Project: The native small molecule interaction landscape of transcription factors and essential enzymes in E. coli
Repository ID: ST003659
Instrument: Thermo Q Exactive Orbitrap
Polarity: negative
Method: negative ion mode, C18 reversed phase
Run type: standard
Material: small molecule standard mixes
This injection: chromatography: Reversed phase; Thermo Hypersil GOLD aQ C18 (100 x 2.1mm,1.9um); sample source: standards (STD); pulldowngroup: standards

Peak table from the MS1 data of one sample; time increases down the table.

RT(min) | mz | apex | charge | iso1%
5.57 | 392.933 | 5.6e4 | - | -
5.57 | 236.992 | 5.0e4 | - | -
5.58 | 395.316 | 7.9e4 | - | -
5.58 | 343.143 | 7.2e4 | - | -
5.58 | 159.981 | 5.9e4 | - | -
5.60 | 494.859 | 1.0e5 | - | -
5.60 | 441.834 | 9.9e4 | - | -
5.60 | 174.894 | 8.0e4 | - | -
5.60 | 704.756 | 7.2e4 | - | -
5.60 | 356.087 | 6.0e4 | - | -
5.60 | 304.773 | 5.5e4 | - | -
5.62 | 506.858 | 7.0e4 | - | -
5.62 | 560.849 | 5.8e4 | - | -
5.62 | 447.223 | 4.7e4 | - | -
5.63 | 768.756 | 7.6e4 | - | -
5.63 | 610.780 | 6.9e4 | - | -
5.63 | 313.238 | 6.6e4 | - | -
5.63 | 670.786 | 5.2e4 | - | -
5.63 | 497.818 | 4.6e4 | - | -
5.65 | 806.718 | 6.2e4 | - | -
5.65 | 478.827 | 5.6e4 | - | -
5.65 | 231.985 | 5.5e4 | - | -
5.66 | 538.830 | 9.8e4 | - | -
5.66 | 562.831 | 6.0e4 | - | -
5.66 | 289.086 | 4.9e4 | - | -
5.66 | 345.155 | 4.8e4 | - | -
5.68 | 429.159 | 8.2e4 | - | -
5.68 | 175.967 | 6.5e4 | - | -
5.68 | 331.045 | 6.0e4 | - | -
5.68 | 355.321 | 6.0e4 | - | -
5.68 | 468.875 | 5.3e4 | - | -
5.68 | 550.866 | 5.3e4 | - | -
5.68 | 409.892 | 5.2e4 | - | -
5.68 | 371.174 | 4.9e4 | - | -
5.71 | 537.836 | 9.9e4 | - | -
5.71 | 516.825 | 9.6e4 | - | -
5.71 | 298.942 | 8.4e4 | - | -
5.73 | 752.756 | 6.6e4 | - | -
5.73 | 355.285 | 6.2e4 | - | -
5.73 | 281.248 | 5.6e4 | - | -
